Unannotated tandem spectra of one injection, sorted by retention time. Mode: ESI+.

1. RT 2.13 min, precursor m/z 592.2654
mz = [102.055, 110.071, 129.101, 156.077, 169.133, 171.076, 173.129, 182.044, 183.148, 184.152, 187.107, 199.071, 201.120, 211.143, 244.131, 263.068, 286.100, 304.111, 330.201, 338.132, 352.194, 592.271]
intensity = [16, 27, 16, 57, 18, 43, 27, 48, 100, 16, 37, 16, 39, 39, 16, 26, 42, 22, 28, 21, 15, 58]

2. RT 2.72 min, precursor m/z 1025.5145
mz = [213.086, 215.139, 230.115, 231.117, 232.118, 243.134, 329.182, 330.184, 342.202, 553.298, 571.309, 572.312, 573.313]
intensity = [1, 2, 100, 9, 1, 5, 8, 1, 4, 1, 41, 11, 2]

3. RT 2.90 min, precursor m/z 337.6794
mz = [84.044, 101.070, 110.071, 115.086, 129.102, 130.050, 131.052, 136.075, 137.079, 143.118, 144.121, 147.076, 162.093, 171.113, 197.127, 227.103, 233.128, 234.133, 244.130, 245.132, 261.123, 268.165]
intensity = [12, 5, 8, 5, 5, 72, 6, 78, 5, 92, 7, 80, 5, 11, 8, 38, 87, 14, 100, 12, 15, 7]

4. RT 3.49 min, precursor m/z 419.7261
mz = [120.080, 127.086, 133.060, 138.127, 155.082, 156.085, 183.149, 184.151, 211.143, 213.087, 217.133, 218.136, 230.113, 231.116, 240.170, 245.128, 252.134, 302.148, 337.223, 338.226, 365.217, 399.202]
intensity = [11, 21, 14, 8, 100, 7, 70, 9, 7, 29, 64, 13, 89, 10, 20, 37, 26, 9, 38, 7, 15, 21]

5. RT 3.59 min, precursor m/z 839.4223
mz = [155.082, 183.148, 217.132, 230.114, 245.127, 256.129, 284.124, 285.126, 337.223, 365.218, 366.220, 369.212, 397.208, 398.210, 480.209, 496.275, 514.286, 594.324, 595.316, 609.337, 643.330, 644.331]
intensity = [20, 18, 12, 27, 13, 11, 100, 17, 48, 50, 13, 27, 69, 14, 13, 29, 16, 50, 33, 18, 71, 29]

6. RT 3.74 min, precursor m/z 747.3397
mz = [129.103, 130.087, 147.113, 183.148, 217.133, 226.155, 229.155, 232.064, 244.166, 245.127, 245.168, 260.059, 326.207, 329.116, 357.112, 358.114, 359.110, 360.193, 391.234, 488.288, 504.179, 747.339]
intensity = [5, 3, 13, 2, 4, 13, 5, 8, 100, 3, 14, 3, 4, 5, 33, 7, 2, 2, 2, 3, 5, 78]

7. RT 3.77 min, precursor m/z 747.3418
mz = [84.081, 129.102, 130.087, 147.113, 217.134, 226.155, 227.159, 229.155, 232.064, 244.130, 244.167, 245.169, 260.059, 326.209, 329.118, 357.113, 358.115, 360.191, 391.235, 488.287, 504.181, 747.342]
intensity = [2, 7, 2, 11, 3, 14, 2, 4, 6, 2, 100, 11, 3, 2, 5, 28, 5, 2, 2, 3, 3, 74]

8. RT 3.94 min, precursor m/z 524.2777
mz = [98.059, 110.070, 116.068, 120.079, 126.053, 155.081, 169.133, 171.150, 197.129, 213.088, 217.133, 227.103, 229.153, 245.127, 344.182, 425.211, 425.713, 426.216, 426.716, 474.743, 475.245, 480.263]
intensity = [23, 22, 26, 21, 19, 28, 100, 26, 51, 18, 49, 18, 27, 28, 18, 23, 24, 23, 27, 84, 31, 33]

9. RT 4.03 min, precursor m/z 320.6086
mz = [120.078, 136.007, 167.082, 170.014, 172.029, 190.039, 208.047, 215.986, 227.985, 228.100, 245.996, 248.011, 251.095, 260.010, 265.092, 273.091, 274.096, 278.021, 290.021, 302.082, 308.033, 317.046]
intensity = [20, 17, 15, 14, 30, 14, 15, 19, 18, 15, 42, 16, 15, 79, 13, 15, 25, 81, 79, 14, 100, 16]

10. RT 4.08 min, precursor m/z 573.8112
mz = [120.080, 171.149, 172.151, 187.106, 195.113, 199.107, 199.144, 217.133, 227.103, 229.154, 245.127, 342.180, 376.682, 425.209, 426.216, 426.717, 427.217, 455.263, 474.743, 475.244, 475.745, 508.242]
intensity = [8, 61, 6, 7, 6, 7, 23, 22, 6, 17, 14, 7, 8, 17, 38, 16, 7, 6, 100, 46, 21, 9]

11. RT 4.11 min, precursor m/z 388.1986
mz = [171.147, 172.152, 184.077, 205.131, 229.095, 230.097, 256.120, 264.067, 265.046, 273.097, 288.136, 297.138, 300.099, 309.150, 311.141, 318.112, 320.143, 346.675, 361.659, 368.168, 368.669, 386.177]
intensity = [61, 30, 38, 40, 31, 29, 38, 36, 34, 28, 30, 100, 62, 25, 32, 45, 34, 30, 58, 30, 26, 37]

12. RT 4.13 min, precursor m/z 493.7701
mz = [110.070, 116.071, 120.081, 127.086, 136.076, 155.081, 156.083, 169.134, 183.149, 217.133, 218.137, 229.154, 235.144, 240.172, 245.127, 252.135, 263.139, 337.224, 338.223, 365.220, 399.205, 400.206]
intensity = [13, 99, 31, 23, 93, 100, 14, 14, 62, 73, 15, 28, 59, 14, 54, 28, 22, 59, 13, 45, 28, 12]

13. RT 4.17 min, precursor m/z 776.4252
mz = [120.080, 169.133, 197.128, 217.132, 230.114, 245.113, 246.115, 296.197, 331.160, 342.182, 355.160, 395.264, 397.244, 455.265, 472.292, 583.323, 584.327, 608.337, 626.349, 707.407, 725.418, 726.422]
intensity = [7, 7, 18, 5, 22, 100, 13, 16, 11, 10, 7, 8, 8, 11, 6, 25, 10, 6, 8, 11, 14, 5]

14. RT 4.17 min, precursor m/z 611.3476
mz = [120.080, 169.133, 181.097, 195.113, 197.128, 201.123, 209.091, 217.134, 227.103, 245.114, 246.116, 296.196, 342.181, 355.162, 395.265, 427.269, 455.265, 456.268, 472.292, 492.318, 583.322, 584.327]
intensity = [8, 16, 5, 4, 25, 7, 5, 8, 5, 100, 10, 25, 17, 5, 9, 7, 13, 5, 4, 10, 17, 7]

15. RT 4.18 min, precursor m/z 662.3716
mz = [120.081, 148.060, 169.132, 197.130, 199.108, 217.133, 227.101, 244.129, 245.113, 246.117, 296.197, 297.187, 298.176, 342.181, 397.244, 398.247, 455.265, 456.270, 496.312, 555.327, 583.323, 584.327]
intensity = [7, 5, 7, 8, 11, 7, 6, 7, 100, 13, 6, 6, 18, 11, 21, 6, 9, 8, 16, 7, 19, 7]

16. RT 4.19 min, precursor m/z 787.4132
mz = [119.081, 130.048, 155.081, 183.148, 197.128, 199.110, 213.089, 213.124, 215.138, 217.137, 229.155, 230.114, 230.153, 243.131, 244.127, 245.114, 263.140, 296.197, 326.208, 331.160, 365.215, 785.383]
intensity = [19, 17, 19, 20, 56, 18, 25, 19, 27, 16, 42, 100, 18, 17, 22, 70, 20, 25, 30, 20, 19, 27]

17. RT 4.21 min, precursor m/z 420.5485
mz = [109.039, 116.068, 136.100, 151.123, 152.127, 179.120, 180.078, 183.111, 183.150, 197.132, 207.113, 215.138, 216.139, 229.153, 237.097, 261.133, 282.081, 307.125, 325.168, 381.707, 391.163, 396.704]
intensity = [13, 30, 13, 97, 14, 18, 12, 12, 13, 14, 100, 26, 21, 25, 15, 14, 16, 25, 15, 16, 15, 15]

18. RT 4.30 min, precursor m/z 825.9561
mz = [197.128, 199.107, 227.102, 229.118, 230.113, 247.129, 296.195, 331.158, 342.181, 344.180, 345.184, 395.264, 397.241, 455.263, 583.321, 584.326, 608.339, 626.349, 707.407, 708.405, 725.417, 726.420]
intensity = [17, 30, 44, 17, 39, 13, 27, 15, 15, 100, 19, 12, 14, 21, 62, 21, 11, 20, 18, 14, 39, 19]

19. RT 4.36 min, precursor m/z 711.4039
mz = [120.080, 197.128, 199.108, 211.142, 227.103, 229.118, 229.153, 230.114, 245.126, 296.195, 298.177, 326.172, 326.208, 342.179, 344.181, 345.182, 369.253, 397.243, 455.262, 472.285, 496.313, 583.323]
intensity = [13, 11, 51, 12, 62, 28, 20, 17, 17, 13, 33, 12, 12, 21, 100, 20, 14, 43, 17, 17, 38, 43]

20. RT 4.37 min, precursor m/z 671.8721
mz = [116.068, 169.133, 170.136, 197.128, 198.133, 199.106, 199.143, 213.123, 227.103, 229.154, 230.117, 245.115, 296.197, 297.199, 326.166, 344.179, 345.182, 367.271, 395.263, 396.269, 474.737, 671.874]
intensity = [7, 71, 6, 100, 7, 12, 6, 6, 13, 6, 5, 8, 69, 12, 6, 15, 5, 7, 14, 6, 7, 6]

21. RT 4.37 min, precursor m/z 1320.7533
mz = [169.132, 296.198, 344.185, 395.262, 396.266, 464.319, 492.318, 583.324, 584.329, 682.392, 736.453, 849.523, 850.517, 926.494, 927.498, 928.506, 977.581, 978.583, 979.578, 1025.569, 1204.661, 1320.755]
intensity = [7, 21, 9, 13, 6, 7, 10, 27, 20, 11, 9, 10, 9, 77, 41, 13, 34, 16, 8, 8, 7, 100]

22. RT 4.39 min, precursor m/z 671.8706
mz = [110.068, 169.133, 183.149, 197.127, 197.159, 198.130, 211.145, 213.085, 215.140, 217.129, 227.104, 229.156, 230.114, 244.134, 245.114, 296.197, 341.175, 344.184, 395.266, 455.258, 574.329, 584.328]
intensity = [13, 72, 16, 100, 14, 12, 13, 17, 18, 22, 19, 13, 17, 13, 13, 58, 15, 15, 15, 12, 15, 12]

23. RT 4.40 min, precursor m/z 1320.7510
mz = [211.143, 227.101, 230.109, 245.117, 274.087, 274.119, 296.196, 342.177, 344.183, 361.190, 395.262, 455.255, 492.313, 493.315, 583.321, 584.346, 705.327, 926.494, 927.491, 977.587, 978.580, 1320.751]
intensity = [15, 16, 43, 15, 16, 19, 26, 16, 16, 18, 18, 18, 17, 28, 61, 19, 21, 84, 41, 35, 19, 100]

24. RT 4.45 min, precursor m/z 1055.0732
mz = [148.058, 200.139, 228.134, 245.112, 246.118, 308.197, 325.185, 355.160, 455.263, 583.323, 584.322, 818.953, 819.464, 819.958, 827.425, 828.431, 849.413, 941.009, 941.508, 942.011, 942.517, 1055.075]
intensity = [10, 27, 18, 100, 10, 17, 11, 13, 13, 30, 12, 20, 19, 10, 31, 14, 12, 47, 59, 40, 14, 18]

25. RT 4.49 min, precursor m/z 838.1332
mz = [120.079, 169.134, 173.128, 197.127, 226.119, 230.113, 245.113, 246.115, 296.196, 340.160, 342.179, 355.161, 425.251, 453.244, 455.264, 583.321, 584.324, 636.343, 638.350, 653.359, 827.426, 828.433]
intensity = [6, 5, 8, 7, 12, 6, 100, 14, 7, 18, 17, 7, 6, 13, 11, 32, 9, 5, 10, 13, 12, 6]

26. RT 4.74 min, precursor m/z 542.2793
mz = [116.069, 127.085, 136.076, 138.128, 155.081, 183.149, 213.086, 217.132, 218.091, 218.134, 227.117, 229.154, 230.160, 233.139, 245.127, 255.109, 261.136, 284.159, 312.154, 337.224, 365.219, 475.211]
intensity = [59, 24, 79, 41, 38, 100, 66, 77, 28, 38, 36, 68, 30, 40, 49, 29, 26, 27, 27, 91, 44, 31]

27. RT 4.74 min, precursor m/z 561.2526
mz = [116.071, 136.077, 169.100, 263.137, 272.132, 307.155, 310.153, 345.665, 391.681, 394.195, 394.697, 395.682, 398.173, 407.676, 430.188, 441.213, 441.711, 498.723, 512.260, 525.260, 525.759, 561.251]
intensity = [16, 23, 19, 19, 17, 14, 22, 21, 15, 33, 30, 17, 15, 15, 31, 49, 20, 26, 16, 74, 60, 100]

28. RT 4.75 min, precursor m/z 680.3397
mz = [116.074, 183.150, 211.145, 232.070, 244.129, 245.126, 260.064, 267.043, 291.137, 309.135, 326.206, 327.144, 327.209, 328.146, 355.140, 356.147, 381.722, 452.193, 536.711, 547.267, 618.297, 662.352]
intensity = [7, 23, 25, 9, 6, 7, 6, 5, 6, 6, 13, 100, 9, 18, 28, 18, 5, 5, 5, 5, 5, 7]

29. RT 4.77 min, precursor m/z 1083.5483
mz = [155.078, 183.152, 229.155, 284.130, 302.148, 313.150, 337.229, 365.215, 369.224, 577.289, 609.336, 638.348, 676.357, 719.340, 719.673, 823.976, 839.416, 840.422, 926.464, 1055.554, 1056.546, 1083.545]
intensity = [10, 7, 12, 10, 8, 7, 17, 22, 8, 17, 9, 8, 9, 12, 8, 7, 11, 8, 9, 8, 13, 100]

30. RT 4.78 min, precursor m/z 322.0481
mz = [140.042, 144.081, 150.106, 153.982, 183.010, 201.019, 215.034, 227.986, 230.000, 233.044, 245.995, 248.009, 260.011, 260.994, 261.022, 278.020, 279.026, 290.022, 291.022, 308.031, 309.033, 322.047]
intensity = [6, 6, 6, 10, 7, 15, 18, 26, 16, 7, 40, 25, 71, 16, 7, 60, 10, 69, 6, 100, 7, 44]

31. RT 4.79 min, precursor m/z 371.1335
mz = [95.012, 96.013, 118.041, 129.105, 146.033, 147.061, 151.084, 159.091, 163.061, 186.102, 201.082, 202.059, 204.110, 230.055, 231.125, 247.933, 257.067, 258.065, 325.129, 328.147, 351.181, 371.134]
intensity = [100, 13, 16, 15, 43, 15, 13, 14, 28, 13, 15, 12, 14, 36, 60, 13, 34, 12, 39, 19, 12, 91]

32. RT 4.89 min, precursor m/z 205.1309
mz = [77.036, 79.054, 81.068, 82.041, 87.045, 101.056, 102.052, 102.090, 102.873, 103.053, 105.069, 106.071, 121.030, 121.076, 122.099, 128.046, 143.069, 145.081, 150.021, 157.100, 183.921, 192.086]
intensity = [15, 8, 5, 6, 6, 5, 5, 7, 6, 21, 100, 13, 7, 6, 6, 5, 5, 5, 5, 5, 5, 5]

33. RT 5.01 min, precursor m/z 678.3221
mz = [102.052, 116.070, 183.149, 184.155, 211.143, 212.150, 213.118, 229.150, 234.129, 240.038, 258.050, 287.118, 325.129, 326.133, 326.206, 353.124, 354.129, 357.204, 418.163, 450.179, 451.177, 569.165]
intensity = [6, 6, 30, 6, 42, 6, 8, 11, 6, 8, 9, 8, 100, 12, 24, 40, 14, 8, 6, 12, 12, 6]

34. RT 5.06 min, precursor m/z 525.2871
mz = [86.105, 112.047, 113.037, 116.072, 127.035, 127.107, 129.101, 211.138, 235.142, 249.096, 254.107, 273.129, 300.876, 305.105, 313.211, 327.123, 345.202, 395.215, 402.145, 477.193, 509.113, 525.286]
intensity = [13, 9, 10, 9, 9, 9, 9, 11, 12, 10, 9, 9, 9, 9, 11, 9, 9, 9, 9, 9, 9, 100]

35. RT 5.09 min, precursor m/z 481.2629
mz = [120.080, 135.083, 137.061, 144.089, 146.059, 155.083, 161.096, 172.098, 188.072, 243.100, 250.146, 254.099, 265.173, 266.073, 268.051, 274.135, 279.129, 314.143, 324.249, 406.237, 441.302, 481.261]
intensity = [7, 8, 8, 8, 17, 7, 7, 10, 7, 8, 8, 7, 12, 12, 7, 9, 8, 7, 7, 8, 7, 100]

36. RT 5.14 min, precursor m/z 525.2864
mz = [84.081, 116.082, 130.086, 137.133, 185.163, 215.046, 239.140, 263.140, 277.956, 293.196, 330.338, 348.126, 385.046, 387.159, 394.654, 397.372, 398.168, 407.191, 411.696, 472.286, 496.171, 525.285]
intensity = [9, 12, 9, 11, 8, 8, 8, 8, 8, 8, 8, 8, 8, 8, 8, 8, 8, 8, 10, 8, 8, 100]

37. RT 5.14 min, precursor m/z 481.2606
mz = [85.032, 102.056, 118.087, 123.094, 129.105, 136.072, 148.920, 170.066, 172.093, 202.183, 210.226, 247.108, 250.173, 276.950, 279.135, 292.101, 304.043, 346.170, 353.152, 361.279, 455.703, 481.260]
intensity = [16, 23, 12, 14, 14, 12, 16, 12, 28, 13, 13, 13, 16, 12, 16, 14, 13, 13, 24, 12, 13, 100]

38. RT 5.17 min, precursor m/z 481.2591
mz = [105.038, 111.096, 127.073, 172.100, 194.185, 214.944, 227.077, 239.086, 241.124, 250.932, 258.108, 259.157, 269.116, 289.109, 293.015, 333.209, 363.009, 394.417, 402.723, 404.144, 477.475, 481.262]
intensity = [9, 7, 7, 8, 7, 8, 6, 9, 6, 6, 7, 6, 10, 9, 6, 7, 7, 9, 7, 6, 10, 100]

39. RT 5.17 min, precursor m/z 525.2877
mz = [81.070, 99.087, 112.089, 116.073, 116.091, 140.146, 168.071, 197.129, 223.155, 226.127, 229.117, 236.091, 253.135, 261.055, 266.127, 284.118, 344.169, 373.004, 410.149, 462.216, 480.283, 525.287]
intensity = [9, 7, 8, 11, 7, 8, 7, 7, 7, 8, 12, 12, 8, 7, 9, 10, 7, 8, 8, 9, 8, 100]

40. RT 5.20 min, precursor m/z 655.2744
mz = [126.076, 130.094, 244.127, 254.104, 310.101, 358.893, 398.232, 409.075, 427.211, 453.085, 474.741, 481.022, 482.178, 484.144, 491.141, 497.164, 500.263, 515.245, 594.136, 622.060, 633.049, 655.274]
intensity = [8, 7, 9, 7, 8, 7, 8, 8, 8, 8, 8, 9, 7, 7, 7, 11, 9, 7, 8, 8, 7, 100]

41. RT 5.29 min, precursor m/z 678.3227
mz = [116.069, 183.149, 184.151, 211.144, 212.148, 229.154, 240.041, 241.044, 258.051, 259.054, 269.067, 325.129, 326.132, 326.206, 327.139, 327.209, 353.123, 354.127, 355.127, 450.174, 452.172, 563.265]
intensity = [13, 87, 7, 63, 7, 15, 9, 6, 39, 6, 4, 100, 28, 27, 4, 4, 72, 16, 4, 14, 6, 5]

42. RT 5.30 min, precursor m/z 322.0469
mz = [167.014, 182.028, 186.009, 197.973, 215.033, 215.987, 216.019, 227.985, 230.000, 230.988, 231.986, 245.994, 248.013, 260.010, 261.012, 278.022, 279.026, 290.021, 291.028, 308.032, 309.035, 322.047]
intensity = [10, 6, 11, 6, 12, 6, 8, 37, 7, 6, 6, 32, 25, 79, 9, 84, 11, 74, 6, 100, 11, 38]

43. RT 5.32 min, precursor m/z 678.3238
mz = [116.070, 130.089, 183.150, 184.151, 211.144, 212.144, 229.153, 240.041, 250.945, 258.050, 259.052, 325.129, 325.167, 326.130, 326.206, 327.211, 353.124, 354.126, 395.219, 450.176, 451.181, 487.553]
intensity = [15, 5, 81, 9, 56, 9, 13, 12, 5, 44, 10, 100, 8, 19, 17, 7, 40, 14, 4, 15, 4, 4]

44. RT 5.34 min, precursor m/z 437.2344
mz = [81.072, 120.079, 129.103, 147.000, 147.119, 156.988, 157.035, 197.046, 229.156, 229.941, 230.140, 233.976, 258.096, 271.057, 279.031, 281.191, 299.117, 307.136, 393.220, 435.131, 435.212, 437.236]
intensity = [16, 13, 12, 12, 12, 14, 13, 12, 13, 12, 13, 12, 12, 13, 12, 12, 12, 13, 12, 14, 13, 100]

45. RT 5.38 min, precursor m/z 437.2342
mz = [101.074, 105.035, 112.072, 119.965, 135.005, 136.077, 164.077, 172.102, 175.098, 184.109, 189.054, 207.137, 218.007, 233.190, 233.238, 238.068, 262.963, 288.977, 347.181, 365.145, 373.883, 437.235]
intensity = [8, 8, 8, 9, 9, 9, 9, 8, 8, 10, 8, 8, 8, 12, 8, 8, 9, 8, 10, 8, 9, 100]

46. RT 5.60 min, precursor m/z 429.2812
mz = [87.045, 95.084, 116.988, 123.079, 133.064, 139.089, 188.139, 206.076, 211.060, 225.134, 226.126, 233.946, 242.927, 280.085, 312.078, 318.087, 326.958, 331.216, 361.118, 387.233, 398.173, 429.280]
intensity = [8, 8, 8, 12, 15, 8, 8, 8, 8, 10, 8, 8, 8, 8, 8, 11, 9, 11, 9, 12, 8, 100]

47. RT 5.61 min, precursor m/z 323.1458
mz = [167.010, 186.007, 201.020, 215.034, 215.983, 216.018, 226.132, 227.984, 230.000, 230.987, 245.995, 248.011, 251.123, 260.011, 261.002, 278.020, 290.021, 291.026, 308.031, 309.035, 310.034, 323.146]
intensity = [11, 13, 12, 16, 7, 13, 7, 40, 10, 9, 28, 26, 14, 69, 9, 100, 75, 10, 92, 7, 7, 44]

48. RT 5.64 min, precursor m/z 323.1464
mz = [167.012, 186.007, 197.972, 201.018, 206.085, 215.033, 215.983, 227.984, 230.000, 231.980, 233.048, 245.995, 248.013, 251.124, 260.011, 260.992, 261.014, 261.041, 278.023, 290.021, 308.032, 323.146]
intensity = [5, 8, 8, 12, 5, 19, 7, 24, 18, 6, 6, 44, 16, 19, 74, 9, 7, 5, 77, 59, 100, 32]

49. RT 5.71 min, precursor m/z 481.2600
mz = [50.921, 67.995, 110.067, 144.053, 154.092, 172.100, 209.006, 236.868, 242.948, 246.106, 247.018, 257.084, 261.116, 280.140, 288.008, 289.136, 297.037, 301.028, 306.119, 393.124, 432.750, 481.260]
intensity = [7, 8, 7, 7, 7, 9, 11, 7, 7, 7, 7, 8, 10, 10, 8, 7, 7, 7, 8, 8, 7, 100]

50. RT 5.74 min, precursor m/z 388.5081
mz = [53.939, 93.071, 110.068, 115.961, 130.073, 133.977, 144.066, 145.100, 149.025, 165.088, 166.088, 181.120, 182.119, 197.895, 205.138, 209.115, 211.118, 249.084, 273.031, 298.822, 308.911, 379.973]
intensity = [9, 12, 10, 9, 11, 11, 14, 11, 38, 100, 17, 23, 12, 11, 10, 9, 10, 10, 9, 9, 10, 10]

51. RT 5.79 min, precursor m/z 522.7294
mz = [126.055, 138.055, 144.066, 150.056, 158.995, 168.067, 172.094, 173.013, 177.007, 186.076, 189.006, 201.007, 203.024, 204.085, 227.020, 293.052, 311.063, 351.667, 360.679, 413.217, 517.267, 518.265]
intensity = [43, 100, 36, 25, 99, 67, 21, 30, 24, 56, 32, 53, 29, 77, 20, 27, 34, 22, 37, 26, 64, 27]

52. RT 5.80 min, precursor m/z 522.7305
mz = [126.056, 138.054, 158.997, 168.065, 177.003, 185.012, 186.075, 191.035, 201.006, 203.023, 204.089, 212.054, 259.139, 268.146, 293.053, 299.187, 311.063, 360.688, 441.709, 517.268, 518.272, 522.738]
intensity = [18, 100, 42, 32, 19, 19, 42, 14, 14, 17, 32, 20, 17, 17, 15, 15, 16, 18, 14, 16, 19, 14]

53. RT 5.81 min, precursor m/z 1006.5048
mz = [84.043, 96.048, 126.055, 127.041, 138.056, 139.056, 144.067, 145.049, 168.065, 169.074, 186.075, 187.077, 204.086, 205.089, 206.092, 366.072, 366.139, 367.144, 368.139, 369.267, 387.271, 622.023]
intensity = [1, 1, 26, 2, 14, 2, 2, 1, 17, 2, 27, 3, 100, 8, 2, 3, 83, 18, 5, 2, 4, 1]

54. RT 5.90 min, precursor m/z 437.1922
mz = [110.975, 128.988, 130.086, 133.065, 141.022, 178.064, 203.003, 207.128, 211.893, 229.152, 233.202, 245.022, 249.108, 265.130, 265.172, 301.164, 303.123, 311.100, 330.659, 356.071, 377.208, 437.192]
intensity = [6, 4, 6, 6, 4, 4, 4, 4, 4, 4, 4, 4, 7, 6, 4, 4, 16, 4, 4, 4, 4, 100]

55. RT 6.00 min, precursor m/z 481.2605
mz = [77.002, 87.041, 101.056, 106.070, 109.099, 130.053, 155.031, 165.102, 172.097, 183.105, 185.030, 189.136, 220.269, 254.097, 257.142, 277.142, 283.124, 304.192, 380.457, 419.228, 479.262, 481.261]
intensity = [7, 8, 7, 8, 7, 7, 7, 8, 12, 8, 7, 7, 8, 9, 7, 8, 7, 7, 9, 7, 9, 100]

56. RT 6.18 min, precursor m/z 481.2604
mz = [87.101, 88.044, 108.084, 131.089, 145.045, 155.844, 157.072, 165.077, 172.096, 173.023, 180.153, 194.995, 215.026, 225.233, 239.079, 254.972, 293.131, 303.995, 322.155, 325.138, 333.263, 481.261]
intensity = [6, 7, 6, 6, 7, 6, 6, 6, 13, 6, 6, 6, 6, 7, 7, 6, 7, 6, 8, 6, 6, 100]

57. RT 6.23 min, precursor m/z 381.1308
mz = [84.046, 86.094, 87.045, 99.006, 148.041, 172.102, 179.912, 189.089, 213.051, 234.914, 247.946, 259.096, 271.073, 295.187, 297.173, 300.005, 301.039, 313.201, 333.125, 336.968, 340.880, 381.130]
intensity = [9, 10, 11, 8, 10, 9, 8, 9, 8, 8, 8, 9, 9, 8, 12, 10, 8, 10, 8, 10, 8, 100]

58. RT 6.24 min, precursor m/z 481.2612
mz = [87.045, 109.083, 110.073, 172.091, 172.115, 178.136, 179.113, 210.065, 212.082, 217.971, 221.102, 235.112, 254.098, 278.053, 296.144, 327.180, 350.154, 353.681, 383.169, 399.018, 459.057, 481.260]
intensity = [6, 8, 8, 8, 7, 7, 7, 7, 8, 8, 7, 8, 14, 8, 7, 7, 7, 8, 7, 8, 7, 100]

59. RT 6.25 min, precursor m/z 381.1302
mz = [84.010, 116.968, 133.970, 143.088, 162.992, 168.997, 184.126, 189.139, 224.044, 229.052, 246.921, 248.865, 268.118, 275.074, 305.167, 312.893, 315.141, 319.047, 331.213, 369.178, 379.187, 381.128]
intensity = [9, 9, 9, 14, 11, 9, 10, 9, 9, 9, 9, 10, 9, 9, 10, 9, 13, 10, 13, 9, 9, 100]

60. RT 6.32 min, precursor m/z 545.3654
mz = [172.102, 220.081, 265.172, 267.063, 303.146, 305.105, 306.124, 317.150, 320.157, 323.160, 327.914, 335.155, 336.149, 342.140, 353.164, 421.027, 485.234, 488.281, 503.316, 526.048, 543.258, 545.364]
intensity = [8, 6, 10, 7, 8, 6, 7, 13, 6, 9, 7, 35, 8, 6, 11, 7, 6, 6, 6, 6, 6, 100]

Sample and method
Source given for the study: environmental samples
Acquired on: maXis
Preparation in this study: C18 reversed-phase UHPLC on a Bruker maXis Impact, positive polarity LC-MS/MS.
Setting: cave
Material: bacterial isolate
Study: Cave Bacteria Metabolic Profiling
Repository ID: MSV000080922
